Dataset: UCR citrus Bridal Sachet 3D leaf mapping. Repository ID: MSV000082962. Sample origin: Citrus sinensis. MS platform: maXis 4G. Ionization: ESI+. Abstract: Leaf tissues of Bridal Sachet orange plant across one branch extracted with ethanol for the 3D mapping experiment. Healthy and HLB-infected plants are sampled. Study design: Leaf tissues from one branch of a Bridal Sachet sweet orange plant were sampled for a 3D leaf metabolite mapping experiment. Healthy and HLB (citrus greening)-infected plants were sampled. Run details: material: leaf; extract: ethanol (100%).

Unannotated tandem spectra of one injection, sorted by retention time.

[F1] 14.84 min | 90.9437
m/z	RA
78.9945	17
85.0207	12
87.0000	100
88.0024	46
88.0183	68
88.9970	23
89.0206	13

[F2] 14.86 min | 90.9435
m/z	RA
79.0128	11
86.0211	9
87.0009	100
88.0020	25
88.0194	49
88.1178	14
89.0210	17
90.9425	16

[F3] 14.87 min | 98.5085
m/z	RA
77.9945	3
87.0001	99
87.0280	3
95.0068	3
96.0054	100
97.0077	6

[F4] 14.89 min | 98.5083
m/z	RA
77.9963	5
86.0013	6
86.9999	100
90.9450	4
95.0059	2
96.0053	91
97.0045	11

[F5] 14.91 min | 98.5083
m/z	RA
77.9931	3
86.0031	2
86.9998	100
88.0018	2
90.9411	6
95.0064	3
96.0057	85
97.0047	5

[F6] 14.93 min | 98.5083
m/z	RA
86.0026	8
87.0001	100
90.9432	4
95.0072	3
96.0052	94
97.0047	7

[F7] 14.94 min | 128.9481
m/z	RA
88.9626	12
90.9461	12
100.0194	9
105.0373	14
106.9746	10
107.0152	16
112.9515	22
118.9415	26
125.0792	15
128.9470	100

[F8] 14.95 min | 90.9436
m/z	RA
77.9975	7
86.0016	3
87.0001	100
87.0274	5
88.0020	2
90.9432	41

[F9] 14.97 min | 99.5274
m/z	RA
87.0005	100
87.0755	7
90.9440	33
96.0042	70

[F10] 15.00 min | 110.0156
m/z	RA
77.9937	7
81.9321	5
86.0025	15
86.9995	100
88.9985	8
90.9417	4
95.0049	6
96.0057	60
96.0594	4
97.0090	13
97.0553	4
97.9475	7
98.0021	7
99.0026	14
99.9446	42
99.9852	7
100.9427	5
104.0141	7
105.0094	16
106.0056	7
107.0085	5

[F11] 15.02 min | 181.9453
m/z	RA
87.9436	9
89.9388	8
90.9431	23
97.9657	17
99.9486	13
100.9370	8
102.9426	6
106.9373	18
107.9486	10
108.9575	14
113.9630	9
113.9766	9
115.9376	9
124.9388	6
125.9599	11
130.9679	11
131.9685	11
136.9458	11
139.9573	7
140.9492	13
141.9565	78
142.9603	12
146.9355	7
148.9788	11
155.9702	9
157.9692	18
159.9691	100
164.9417	7
